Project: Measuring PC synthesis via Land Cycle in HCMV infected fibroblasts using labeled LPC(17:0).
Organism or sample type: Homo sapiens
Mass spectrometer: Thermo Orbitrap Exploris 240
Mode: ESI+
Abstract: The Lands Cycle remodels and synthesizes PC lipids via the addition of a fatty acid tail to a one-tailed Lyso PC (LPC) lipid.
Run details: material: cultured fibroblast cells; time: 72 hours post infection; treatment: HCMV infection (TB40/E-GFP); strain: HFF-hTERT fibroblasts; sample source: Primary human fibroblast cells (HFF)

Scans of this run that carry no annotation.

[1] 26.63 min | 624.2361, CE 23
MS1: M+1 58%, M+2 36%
{108.877 [8198]; 139.050 [7690]; 243.159 [7842]; 295.104 [9800]; 302.736 [7461]; 306.286 [8027]; 307.316 [7876]; 352.835 [10000]; 388.841 [8770]}

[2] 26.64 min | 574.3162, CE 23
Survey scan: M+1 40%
{79.038 [10000]; 154.179 [8218]; 158.029 [8599]; 293.201 [9077]; 311.852 [9038]; 415.498 [9165]; 443.372 [9580]; 505.145 [9785]; 521.830 [9917]}

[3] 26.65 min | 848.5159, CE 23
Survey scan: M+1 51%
{89.060 [4785]; 104.881 [3647]; 105.070 [6152]; 133.086 [10000]; 138.058 [3779]; 202.089 [5366]; 225.128 [6221]; 238.170 [3186]; 373.217 [3413]}

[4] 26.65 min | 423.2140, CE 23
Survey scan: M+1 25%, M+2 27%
{83.998 [182]; 89.060 [392]; 120.876 [152]; 155.109 [153]; 268.046 [200]; 423.214 [10000]}

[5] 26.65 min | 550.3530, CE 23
{96.878 [7490]; 192.771 [6094]; 202.066 [10000]; 255.115 [6035]; 281.837 [5889]}

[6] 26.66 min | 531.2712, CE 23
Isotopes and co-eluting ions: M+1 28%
{60.893 [412]; 130.008 [410]; 153.039 [519]; 202.066 [629]; 263.166 [421]; 283.867 [378]; 304.272 [406]; 531.272 [10000]}

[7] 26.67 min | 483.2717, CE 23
{89.060 [10000]; 133.086 [6934]; 177.112 [3987]; 278.934 [3406]; 327.202 [7188]; 400.859 [3977]; 415.066 [3718]; 467.359 [7783]; 483.277 [5181]}

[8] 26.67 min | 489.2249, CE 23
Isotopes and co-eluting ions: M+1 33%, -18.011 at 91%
{68.938 [210]; 98.996 [225]; 202.089 [453]; 213.047 [219]; 277.072 [221]; 303.819 [271]; 400.986 [329]; 442.775 [231]; 467.132 [236]; 489.226 [10000]}

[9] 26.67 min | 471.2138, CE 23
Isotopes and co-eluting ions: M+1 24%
{51.958 [304]; 86.986 [321]; 198.190 [337]; 294.156 [363]; 471.214 [10000]}

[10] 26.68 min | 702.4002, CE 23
{89.060 [4480]; 98.882 [4182]; 133.086 [9419]; 177.112 [5371]; 197.881 [4438]; 281.035 [5171]; 281.055 [4399]; 318.069 [4631]; 503.308 [10000]; 514.595 [4797]; 662.871 [5308]}

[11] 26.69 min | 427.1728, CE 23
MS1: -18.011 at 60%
{56.886 [673]; 60.397 [671]; 64.358 [688]; 72.186 [642]; 86.994 [662]; 186.362 [660]; 288.398 [630]; 427.173 [10000]}

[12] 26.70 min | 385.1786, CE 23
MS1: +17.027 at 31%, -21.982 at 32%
{58.017 [630]; 62.974 [695]; 111.981 [686]; 126.144 [709]; 192.835 [653]; 228.146 [648]; 272.717 [682]; 385.178 [10000]}

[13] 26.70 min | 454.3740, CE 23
{52.515 [7822]; 53.875 [8060]; 60.528 [10000]; 60.882 [6936]; 63.220 [7020]; 63.579 [9293]; 63.812 [8102]; 95.726 [7311]; 133.086 [8200]; 243.628 [7752]}

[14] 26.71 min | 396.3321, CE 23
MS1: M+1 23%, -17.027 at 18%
{115.142 [5991]; 134.117 [10000]; 248.902 [5936]; 272.235 [6218]; 364.189 [7578]; 378.338 [8973]}

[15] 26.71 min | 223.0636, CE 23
{223.063 [10000]; 223.111 [1680]; 223.133 [2856]; 223.169 [2086]}

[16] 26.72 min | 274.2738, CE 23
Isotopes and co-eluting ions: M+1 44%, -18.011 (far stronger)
{85.986 [438]; 88.982 [427]; 123.055 [439]; 151.160 [424]; 174.001 [453]; 181.794 [491]; 236.223 [441]; 274.274 [10000]}

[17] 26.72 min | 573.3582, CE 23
{89.060 [7021]; 107.026 [4319]; 133.086 [10000]; 295.794 [3843]; 348.897 [3730]}

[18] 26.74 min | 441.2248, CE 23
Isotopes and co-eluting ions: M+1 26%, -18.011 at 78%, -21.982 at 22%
{56.026 [133]; 159.207 [147]; 194.162 [140]; 202.066 [186]; 308.774 [150]; 323.261 [136]; 382.929 [160]; 441.225 [10000]}

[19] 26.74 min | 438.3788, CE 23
{155.077 [5703]; 158.901 [7817]; 159.021 [6226]; 181.183 [7075]; 239.149 [10000]}

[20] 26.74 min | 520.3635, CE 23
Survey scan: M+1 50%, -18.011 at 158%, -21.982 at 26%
{85.004 [8255]; 142.648 [9473]; 185.059 [10000]}

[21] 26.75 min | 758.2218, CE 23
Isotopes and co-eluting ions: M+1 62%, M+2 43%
{79.924 [367]; 125.020 [362]; 149.045 [1273]; 167.056 [970]; 177.842 [468]; 184.073 [831]; 221.085 [1946]; 225.043 [1137]; 239.095 [1736]; 281.051 [3215]; 295.104 [771]; 299.062 [10000]; 328.977 [489]; 341.019 [1355]; 355.070 [4243]; 359.029 [3940]; 386.805 [392]; 415.036 [5161]; 429.089 [6816]; 429.124 [466]; 503.107 [6265]; 758.221 [486]}

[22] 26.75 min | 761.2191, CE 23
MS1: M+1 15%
{184.074 [10000]; 223.280 [1252]; 225.043 [1290]; 246.305 [1234]; 274.162 [1227]; 282.052 [1543]; 299.062 [4299]; 300.064 [2520]; 301.058 [1404]; 340.325 [1232]; 355.071 [2177]; 358.069 [1473]; 361.028 [1481]; 430.089 [1509]; 431.086 [1964]; 432.084 [1754]; 455.766 [1237]; 505.104 [2059]; 506.104 [1562]; 714.900 [1387]}

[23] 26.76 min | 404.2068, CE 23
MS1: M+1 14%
{88.978 [7578]; 157.982 [6709]; 202.066 [10000]; 242.752 [6445]; 242.782 [6621]; 392.659 [6831]}

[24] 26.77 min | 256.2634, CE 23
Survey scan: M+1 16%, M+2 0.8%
{256.263 [10000]}

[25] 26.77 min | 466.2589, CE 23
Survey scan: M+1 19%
{50.900 [9888]; 76.062 [10000]; 93.105 [8352]; 131.020 [9916]; 171.161 [8436]; 201.132 [8317]; 230.803 [9208]; 262.298 [8450]; 361.415 [9965]}

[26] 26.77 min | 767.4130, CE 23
{108.916 [702]; 131.104 [670]; 141.976 [610]; 184.073 [2068]; 202.089 [1204]; 207.777 [595]; 234.069 [618]; 305.812 [741]; 321.383 [657]; 386.462 [803]; 422.234 [607]; 472.804 [638]; 559.718 [797]; 582.551 [2688]; 717.483 [871]; 767.413 [10000]}

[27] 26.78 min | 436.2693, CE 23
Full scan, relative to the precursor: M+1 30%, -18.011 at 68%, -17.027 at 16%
{56.053 [8222]; 114.092 [9132]; 135.047 [8284]; 191.826 [8078]; 207.785 [7965]; 278.826 [10000]; 359.108 [8335]; 390.930 [8880]}

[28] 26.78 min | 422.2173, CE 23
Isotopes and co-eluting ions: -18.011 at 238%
{52.845 [8530]; 58.425 [9634]; 77.949 [8921]; 94.188 [8696]; 131.553 [8643]; 142.634 [10000]; 157.732 [9385]; 182.575 [8198]; 199.807 [9136]}

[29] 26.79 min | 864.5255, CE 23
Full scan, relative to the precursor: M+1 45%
{105.070 [7578]; 133.086 [10000]; 153.033 [3672]; 157.192 [3374]; 177.112 [6719]; 329.190 [5200]; 628.255 [3933]}

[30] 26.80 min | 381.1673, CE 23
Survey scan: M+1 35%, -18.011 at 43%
{51.971 [185]; 73.043 [221]; 77.088 [231]; 267.206 [206]; 342.953 [214]; 346.767 [204]; 381.167 [10000]}

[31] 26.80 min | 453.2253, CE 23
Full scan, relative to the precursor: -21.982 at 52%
{67.047 [744]; 97.883 [729]; 102.861 [687]; 191.197 [724]; 197.856 [701]; 453.224 [10000]}

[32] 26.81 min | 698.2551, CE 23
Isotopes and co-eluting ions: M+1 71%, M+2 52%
{209.005 [3882]; 221.085 [4016]; 239.095 [8867]; 295.104 [10000]; 369.122 [4207]; 390.306 [3416]; 512.168 [3438]}

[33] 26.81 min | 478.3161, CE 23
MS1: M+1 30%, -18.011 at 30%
{51.898 [9912]; 56.967 [10000]; 64.969 [9819]; 135.818 [9165]; 144.811 [9180]; 148.927 [8877]; 152.831 [8794]; 155.128 [9849]; 156.100 [9585]; 299.689 [8701]; 331.732 [9209]}

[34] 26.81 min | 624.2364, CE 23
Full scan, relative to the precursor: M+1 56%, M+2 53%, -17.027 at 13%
{74.295 [10000]; 90.972 [8853]; 245.460 [9756]; 392.803 [8301]; 537.876 [9326]}

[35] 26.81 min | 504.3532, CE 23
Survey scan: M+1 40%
{62.036 [4011]; 77.952 [5459]; 84.878 [4790]; 109.079 [5034]; 124.072 [4231]; 293.926 [4878]; 300.062 [5640]; 416.037 [10000]; 425.952 [5151]}

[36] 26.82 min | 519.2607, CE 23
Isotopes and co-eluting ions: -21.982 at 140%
{281.049 [443]; 299.062 [1136]; 501.096 [496]; 519.261 [10000]}

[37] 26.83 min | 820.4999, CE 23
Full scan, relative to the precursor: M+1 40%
{89.060 [7656]; 101.099 [4214]; 105.070 [5186]; 133.086 [10000]; 159.915 [5278]; 177.112 [5952]; 202.089 [7495]; 423.502 [4685]; 547.944 [4436]; 567.283 [4878]; 733.476 [5898]}

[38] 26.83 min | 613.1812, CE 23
{68.886 [2455]; 127.065 [2484]; 171.014 [2812]; 239.938 [2499]; 318.835 [3062]; 330.343 [2590]; 355.070 [3401]; 356.070 [10000]; 357.069 [8159]; 358.068 [9136]; 434.185 [2642]; 502.539 [2303]}

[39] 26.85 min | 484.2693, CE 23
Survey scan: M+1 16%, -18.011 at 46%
{53.073 [1119]; 63.942 [1030]; 89.060 [1919]; 112.125 [1143]; 133.086 [2130]; 176.977 [1361]; 191.166 [1190]; 213.148 [1126]; 364.001 [1282]; 467.356 [1498]; 484.276 [10000]}

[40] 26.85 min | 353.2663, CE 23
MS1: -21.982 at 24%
{96.645 [472]; 159.791 [528]; 234.321 [424]; 333.871 [479]; 353.266 [10000]}

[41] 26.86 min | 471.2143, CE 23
{405.321 [625]; 450.857 [576]; 459.776 [492]; 471.214 [10000]}

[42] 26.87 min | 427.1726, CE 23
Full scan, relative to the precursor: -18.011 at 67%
{68.978 [495]; 80.445 [615]; 101.636 [686]; 137.717 [500]; 140.674 [580]; 144.790 [552]; 177.364 [570]; 389.934 [618]; 412.537 [616]; 427.173 [10000]}

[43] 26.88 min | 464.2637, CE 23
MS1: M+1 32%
{68.094 [8740]; 93.975 [8794]; 139.981 [9565]; 175.069 [10000]; 421.168 [9897]}

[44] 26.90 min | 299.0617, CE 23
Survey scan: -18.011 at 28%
{69.940 [2615]; 92.069 [2191]; 164.071 [2259]; 225.127 [10000]; 226.261 [2123]; 235.852 [2429]; 281.051 [3123]; 299.062 [5775]}

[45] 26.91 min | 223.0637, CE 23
{51.060 [1113]; 65.020 [1172]; 71.028 [1163]; 78.985 [1102]; 109.980 [1099]; 110.121 [1046]; 202.199 [1113]; 223.064 [10000]}

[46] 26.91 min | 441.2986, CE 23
{58.006 [879]; 181.193 [858]; 210.175 [922]; 376.254 [829]; 441.297 [10000]}

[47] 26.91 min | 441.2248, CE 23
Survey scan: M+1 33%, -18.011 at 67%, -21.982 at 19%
{101.872 [150]; 172.866 [130]; 291.734 [153]; 347.677 [165]; 348.917 [145]; 441.224 [10000]}

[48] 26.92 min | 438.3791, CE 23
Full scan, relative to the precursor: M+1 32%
{93.590 [5762]; 103.702 [4702]; 103.756 [5415]; 239.150 [10000]}

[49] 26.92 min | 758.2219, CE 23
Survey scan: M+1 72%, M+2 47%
{92.903 [464]; 149.045 [1261]; 167.056 [1105]; 181.912 [406]; 184.074 [1309]; 221.085 [1448]; 225.042 [872]; 239.095 [1927]; 281.051 [3638]; 295.104 [1016]; 299.062 [10000]; 313.114 [520]; 341.018 [923]; 355.070 [5415]; 359.029 [3733]; 369.124 [514]; 415.037 [3616]; 429.089 [6299]; 429.124 [436]; 475.001 [416]; 503.107 [6304]; 758.222 [747]}

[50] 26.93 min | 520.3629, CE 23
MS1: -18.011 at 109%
{278.228 [8693]; 299.060 [9058]; 300.064 [10000]; 372.828 [7666]; 416.090 [8809]}

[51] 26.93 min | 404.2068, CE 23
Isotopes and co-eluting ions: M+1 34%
{52.898 [10000]; 107.140 [7886]; 116.931 [7871]; 297.762 [8608]; 404.211 [8823]}

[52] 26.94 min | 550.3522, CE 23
{132.983 [10000]; 228.874 [8760]; 317.756 [9438]; 322.051 [9604]; 546.369 [8784]}

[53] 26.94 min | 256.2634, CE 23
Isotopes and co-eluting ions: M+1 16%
{256.263 [10000]}

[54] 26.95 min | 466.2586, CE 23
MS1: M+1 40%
{93.889 [8417]; 164.969 [9208]; 201.920 [9651]; 203.070 [9621]; 232.286 [8279]; 359.078 [9366]; 365.798 [10000]; 453.117 [9184]}

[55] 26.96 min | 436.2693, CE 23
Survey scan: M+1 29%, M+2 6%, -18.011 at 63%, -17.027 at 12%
{116.984 [5317]; 128.142 [5430]; 134.951 [4604]; 143.104 [5220]; 202.089 [10000]; 242.740 [5854]; 383.440 [5337]}

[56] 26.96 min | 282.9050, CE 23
{88.032 [3259]; 126.887 [2896]; 153.947 [3562]; 155.089 [3119]; 258.230 [3633]; 265.252 [10000]}

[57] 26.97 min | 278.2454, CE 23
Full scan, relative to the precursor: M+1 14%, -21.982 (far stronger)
{65.948 [401]; 74.937 [434]; 103.021 [472]; 268.843 [445]; 278.245 [10000]}

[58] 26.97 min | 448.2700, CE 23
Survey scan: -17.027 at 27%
{137.946 [7056]; 141.894 [6968]; 178.022 [7056]; 255.019 [6221]; 430.148 [10000]}

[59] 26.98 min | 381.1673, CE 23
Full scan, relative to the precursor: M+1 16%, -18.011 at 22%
{128.012 [197]; 381.167 [10000]}

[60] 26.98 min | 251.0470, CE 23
{117.091 [413]; 135.080 [2262]; 136.997 [330]; 251.047 [10000]}

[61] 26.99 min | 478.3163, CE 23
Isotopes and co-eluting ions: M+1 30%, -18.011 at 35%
{218.167 [8545]; 247.304 [10000]; 263.856 [8823]; 325.815 [8711]; 360.764 [9170]}

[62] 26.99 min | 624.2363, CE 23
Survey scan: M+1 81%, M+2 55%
{116.925 [4783]; 202.089 [10000]; 225.044 [7057]; 241.303 [4618]; 351.707 [4539]; 404.776 [4671]; 463.127 [4820]; 545.840 [4736]; 587.725 [4444]}

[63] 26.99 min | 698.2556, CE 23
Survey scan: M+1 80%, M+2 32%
{103.029 [3984]; 188.773 [3855]; 221.084 [5317]; 236.065 [3589]; 295.103 [10000]; 299.063 [4712]; 315.187 [3274]; 327.187 [2905]; 338.350 [3340]; 453.730 [3364]; 471.787 [3516]; 487.312 [3542]; 514.469 [3367]; 532.642 [3633]; 567.826 [3474]}
